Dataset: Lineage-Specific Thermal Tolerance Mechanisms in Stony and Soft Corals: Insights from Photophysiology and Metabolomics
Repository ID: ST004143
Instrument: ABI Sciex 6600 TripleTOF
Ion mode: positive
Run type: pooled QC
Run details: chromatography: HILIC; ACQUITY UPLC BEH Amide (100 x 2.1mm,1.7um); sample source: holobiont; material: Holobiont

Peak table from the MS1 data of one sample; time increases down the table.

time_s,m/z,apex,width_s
80,464.167,1.5e6,15
80,241.120,1.3e6,9
80,649.271,1.2e6,4
80,277.082,1.1e6,7
80,584.414,4.8e6,13
80,703.222,4.6e6,75
80,736.608,3.6e6,9
80,187.079,1.7e6,20
80,436.135,1.4e6,17
80,300.203,1.3e6,7
80,209.048,1.2e6,5
80,731.339,1.1e6,5
80,446.214,1.1e6,17
81,429.151,6.9e6,11
81,205.090,5.8e6,17
81,283.175,2.9e6,8
81,286.310,1.3e6,3
81,652.255,1.2e6,9
81,170.092,1.1e6,4
82,738.624,4.9e6,9
82,187.072,2.4e6,11
82,710.593,6.8e6,8
82,704.546,2.0e6,7
82,212.093,1.3e6,15
82,224.093,1.2e6,7
83,214.109,2.3e6,56
83,430.154,1.5e6,12
83,189.088,1.3e6,9
83,546.400,6.1e6,10
83,706.562,3.2e6,10
83,708.577,3.2e6,9
83,127.058,1.5e6,7
83,482.177,1.2e6,14
83,424.141,1.1e6,5
84,88.514,4.1e6,7
84,586.371,2.1e6,11
84,334.295,1.9e6,11
84,291.195,1.9e6,7
84,680.228,1.4e6,57
84,211.098,1.3e6,12
